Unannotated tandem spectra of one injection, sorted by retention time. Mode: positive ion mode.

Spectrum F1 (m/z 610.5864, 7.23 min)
strong (>30%): 575.494 610.590
medium (5-30%): 59.063 281.049 311.256 312.267 313.263 339.285 355.071 573.489 593.513
weak (<5%): 337.263 338.291 575.543

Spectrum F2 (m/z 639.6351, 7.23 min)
strong (>30%): 622.319
medium (5-30%): 88.114 283.275 336.191 510.197 516.514 534.521 566.249 622.292

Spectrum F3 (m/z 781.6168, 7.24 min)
strong (>30%): 781.611
medium (5-30%): 598.551 640.570 722.543
weak (<5%): 184.076 484.380 492.352 598.513 611.542 612.550 639.570 722.480 762.595 764.596

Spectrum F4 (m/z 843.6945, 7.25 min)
strong (>30%): 184.073 785.652
medium (5-30%): 843.682
weak (<5%): 785.582

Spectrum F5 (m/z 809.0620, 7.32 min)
strong (>30%): 184.074 625.573 749.562 788.615 789.626
medium (5-30%): 580.537 624.565 667.561 721.534 721.557
weak (<5%): 185.078 493.391 535.400 579.517

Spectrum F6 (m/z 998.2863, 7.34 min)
strong (>30%): 998.285
medium (5-30%): 184.077 281.055 355.070 371.102 429.094 445.123 503.094 838.632 963.256
weak (<5%): 223.060 341.014 519.146 725.161

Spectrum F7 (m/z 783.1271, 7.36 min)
strong (>30%): 184.073
medium (5-30%): 641.555 641.593
weak (<5%): 125.003 264.263 467.382 599.554 602.585 760.588 760.639 764.628

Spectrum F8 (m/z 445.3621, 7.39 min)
strong (>30%): 417.382 445.368
medium (5-30%): 81.076 93.073 97.102 139.077 289.277 427.358 428.376 429.078
weak (<5%): 149.131

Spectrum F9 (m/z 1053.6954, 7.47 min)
strong (>30%): 1018.650 1053.681
medium (5-30%): 219.173 582.318 744.411 752.449 800.482 906.534 962.586 1036.662
weak (<5%): 602.358 850.453 980.586 1000.612

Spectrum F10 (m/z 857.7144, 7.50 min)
strong (>30%): 799.666
medium (5-30%): 184.073 797.643 857.718

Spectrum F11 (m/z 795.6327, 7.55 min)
strong (>30%): 795.627
medium (5-30%): 612.566 736.558
weak (<5%): 184.074 735.498

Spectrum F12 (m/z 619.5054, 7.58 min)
strong (>30%): 619.508
medium (5-30%): 297.151 563.443
weak (<5%): 177.091 241.083 241.096 311.159 353.210 414.348 507.377 507.394 534.470 562.433 591.505

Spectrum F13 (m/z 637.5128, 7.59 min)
strong (>30%): 619.510
medium (5-30%): 297.149 313.271 314.280 548.405 562.436 563.455 577.434 602.520 637.511
weak (<5%): 315.272 577.401 620.526 620.549

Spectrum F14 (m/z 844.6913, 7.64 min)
strong (>30%): 786.600
medium (5-30%): 184.073 682.635 785.552
weak (<5%): 659.611 664.604 664.641

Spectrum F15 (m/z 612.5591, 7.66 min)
strong (>30%): 357.070 577.510
medium (5-30%): 221.087 266.998 281.053 313.274 314.276 315.280 338.279 339.278 355.070 356.066 576.511 579.122

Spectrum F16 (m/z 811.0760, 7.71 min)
strong (>30%): 627.587 751.578
medium (5-30%): 184.073 587.596 626.587 750.570
weak (<5%): 648.625 808.046

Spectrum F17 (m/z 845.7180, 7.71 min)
strong (>30%): 787.665
medium (5-30%): 184.073 845.714

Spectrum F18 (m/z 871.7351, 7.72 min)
strong (>30%): 813.682
medium (5-30%): 184.073 871.730

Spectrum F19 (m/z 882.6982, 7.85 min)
strong (>30%): 824.653
medium (5-30%): 184.073 882.700

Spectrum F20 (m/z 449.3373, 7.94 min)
strong (>30%): 59.063 449.336

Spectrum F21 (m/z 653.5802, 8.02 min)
strong (>30%): 59.063 653.580
medium (5-30%): 620.514
weak (<5%): 298.159 313.275 339.290 564.447 577.513 635.617 636.411 651.480

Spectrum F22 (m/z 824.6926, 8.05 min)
strong (>30%): 641.607 765.595
medium (5-30%): 184.073 191.069 640.607 764.589 806.689
weak (<5%): 551.417 579.530 619.634 669.511 683.590 807.574 807.598

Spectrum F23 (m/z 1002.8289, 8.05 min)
strong (>30%): 391.286 577.517 612.557
medium (5-30%): 149.023 279.158 313.273 339.289 595.531 1002.833
weak (<5%): 113.131 167.033 261.147 408.311

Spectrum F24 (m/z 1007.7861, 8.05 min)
strong (>30%): 413.267 617.512 1007.789
medium (5-30%): 934.629
weak (<5%): 219.178 256.142 311.202 312.203 615.541 616.572 766.425 822.495 878.573

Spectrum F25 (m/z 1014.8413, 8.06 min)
strong (>30%): 717.579 1014.845
medium (5-30%): 717.091
weak (<5%): 979.692

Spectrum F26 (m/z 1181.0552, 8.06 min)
strong (>30%): 369.356 551.505 577.520 586.533 612.560
medium (5-30%): 313.274 339.289 370.356 569.498 586.447 617.498 639.577 640.590 802.684

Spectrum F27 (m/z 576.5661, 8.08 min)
strong (>30%): 264.266 576.567
medium (5-30%): 186.128 236.237 254.251 297.242 496.430 558.550 558.567 559.378 559.499
weak (<5%): 224.239

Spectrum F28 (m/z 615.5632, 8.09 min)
strong (>30%): 580.525
medium (5-30%): 314.280 315.277 340.299 341.298 342.304 578.533 579.524 615.567
weak (<5%): 316.282 339.286

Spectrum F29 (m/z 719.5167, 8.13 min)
strong (>30%): 321.212 659.492 719.512
medium (5-30%): 339.222
weak (<5%): 319.197 339.292 369.364 377.241 395.237 659.557 702.504

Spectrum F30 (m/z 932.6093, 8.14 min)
strong (>30%): 219.175 255.140 876.549 932.604
medium (5-30%): 88.114 199.072 311.200 764.427 820.496 820.512
weak (<5%): 199.084 367.260 602.343 714.446

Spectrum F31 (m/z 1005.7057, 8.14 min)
strong (>30%): 932.614 1005.702
medium (5-30%): 219.174 255.138 311.201 820.489 876.551 988.679
weak (<5%): 199.075 367.262 423.327 658.388 714.448 764.424

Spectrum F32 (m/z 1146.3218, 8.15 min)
strong (>30%): 1146.323
medium (5-30%): 355.070 371.100 445.125 835.165 835.667 835.691 836.177 1111.291
weak (<5%): 281.048 429.087 429.099 503.118 834.661

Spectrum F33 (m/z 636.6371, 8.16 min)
strong (>30%): 601.523 618.609 636.641
medium (5-30%): 59.061 252.288 262.252 262.273 264.262 311.306 337.268 365.304 541.470 588.613 619.540

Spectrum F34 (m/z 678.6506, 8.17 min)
strong (>30%): 678.643
medium (5-30%): 59.064
weak (<5%): 203.177 232.111 276.258 278.280 379.287 602.583 643.530

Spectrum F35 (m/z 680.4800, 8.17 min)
strong (>30%): 607.391 663.448
medium (5-30%): 59.063 439.209 495.261 495.278 551.327 680.484

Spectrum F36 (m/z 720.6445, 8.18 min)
strong (>30%): 184.074 579.530 720.648
medium (5-30%): 100.110 149.024 205.090 313.143 321.213 322.213 340.229 391.283 579.489 603.589 660.481

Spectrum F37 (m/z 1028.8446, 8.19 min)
strong (>30%): 391.282 603.535 638.575
medium (5-30%): 149.023 279.160 339.288 621.540 638.615 1028.835
weak (<5%): 167.034 261.147 840.667

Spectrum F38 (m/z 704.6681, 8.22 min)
strong (>30%): 704.664
medium (5-30%): 59.064 184.069 184.079 370.358
weak (<5%): 185.078 313.164 628.604

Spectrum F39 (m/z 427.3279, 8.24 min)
strong (>30%): 264.271 418.323 427.329
medium (5-30%): 136.931 162.951
weak (<5%): 118.921 180.959

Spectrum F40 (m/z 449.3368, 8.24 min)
strong (>30%): 59.063 449.336
medium (5-30%): 410.327 419.344 428.337
weak (<5%): 59.085

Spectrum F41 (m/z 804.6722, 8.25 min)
strong (>30%): 184.073 507.400 531.405 575.501 787.642
medium (5-30%): 185.079 413.263 414.271
weak (<5%): 195.138 413.286 505.396 533.411 533.429 745.474

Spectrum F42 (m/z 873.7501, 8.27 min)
strong (>30%): 815.697
medium (5-30%): 184.072 873.749

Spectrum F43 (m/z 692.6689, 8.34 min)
strong (>30%): 692.663
medium (5-30%): 59.064
weak (<5%): 184.076 209.159 414.272 577.514 616.586 616.607 657.572 674.561 674.656

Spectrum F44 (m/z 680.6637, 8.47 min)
strong (>30%): 663.450 680.664
medium (5-30%): 59.063 495.265 551.326 607.385
weak (<5%): 264.268 439.207 604.601 644.621 662.644

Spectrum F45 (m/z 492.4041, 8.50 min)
strong (>30%): 102.128 363.175
medium (5-30%): 60.083 251.047 307.108 475.289 475.311
weak (<5%): 88.115 101.116 419.251 441.825

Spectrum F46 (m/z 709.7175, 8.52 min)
strong (>30%): 88.114 604.600 709.716
medium (5-30%): 264.267 622.608
weak (<5%): 59.063 60.067 306.280 586.587 630.598 630.627 674.531

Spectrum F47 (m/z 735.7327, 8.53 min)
strong (>30%): 88.113 735.728
medium (5-30%): 264.266 630.619 648.615
weak (<5%): 252.268 327.074 419.297 437.306 604.605 612.613 648.640 675.492 675.548

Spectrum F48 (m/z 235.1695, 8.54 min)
strong (>30%): 235.172
medium (5-30%): 179.113 218.109
weak (<5%): 57.072 98.974 153.080 174.999

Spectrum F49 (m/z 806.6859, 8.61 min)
strong (>30%): 507.399 533.418 577.514 746.595 789.647 806.683
medium (5-30%): 184.072 531.722 672.632
weak (<5%): 519.395 617.501 695.312 746.511 771.647

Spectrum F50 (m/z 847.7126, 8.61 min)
strong (>30%): 847.712
medium (5-30%): 760.581 760.622 787.557
weak (<5%): 59.064 184.073 552.497 588.439 760.539 787.617 789.612 829.679 830.634 830.698

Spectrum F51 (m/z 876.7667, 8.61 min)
strong (>30%): 184.073 293.216 549.487 603.460 603.528 841.674 859.685 876.757
medium (5-30%): 577.451 605.475 631.500 817.582 817.604 859.525

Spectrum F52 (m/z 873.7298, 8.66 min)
strong (>30%): 873.724
medium (5-30%): 786.592 786.622 856.703
weak (<5%): 59.063 184.074 226.126 578.525 758.573 813.413 813.552 870.920

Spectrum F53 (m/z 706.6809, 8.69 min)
strong (>30%): 339.288 671.564 706.683
medium (5-30%): 59.063 333.281 385.352 407.313 461.359 547.469 591.511 689.548 689.578
weak (<5%): 264.270 333.265

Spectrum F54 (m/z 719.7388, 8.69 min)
strong (>30%): 88.114 632.627
medium (5-30%): 184.072 369.353 575.444 659.478

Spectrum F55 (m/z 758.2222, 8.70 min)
strong (>30%): 758.217
medium (5-30%): 281.050 299.067 326.969 341.018 355.070 415.034 503.106
weak (<5%): 184.074 221.081 353.941 359.031 429.085 618.615

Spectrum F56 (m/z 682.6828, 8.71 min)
strong (>30%): 619.625 665.461
medium (5-30%): 59.063 184.073 264.270 265.268 369.353 496.286 552.339 553.334 553.347 601.609 609.390 637.630

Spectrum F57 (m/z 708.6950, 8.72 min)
strong (>30%): 593.539 708.701
medium (5-30%): 59.063 88.114 391.285 663.449 667.204 667.240 673.557 688.613 690.635 691.555 706.428
weak (<5%): 387.351

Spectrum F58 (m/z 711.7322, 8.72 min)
strong (>30%): 634.519 711.730
medium (5-30%): 88.111 264.264 522.414 577.454 578.450 578.478 620.620 634.569 636.095
weak (<5%): 521.391 575.446 694.505

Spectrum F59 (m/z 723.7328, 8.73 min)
strong (>30%): 723.729
medium (5-30%): 88.114 618.617 636.624
weak (<5%): 264.270 369.349 370.356 588.605 600.602 663.462 706.502

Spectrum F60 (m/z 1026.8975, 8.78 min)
strong (>30%): 618.618 636.631
medium (5-30%): 264.269 445.364 600.603 1026.895
weak (<5%): 966.709 1009.739

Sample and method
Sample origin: Homo sapiens
Time: visit 4
Clinical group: metabolic syndrome
Material: plasma
Study: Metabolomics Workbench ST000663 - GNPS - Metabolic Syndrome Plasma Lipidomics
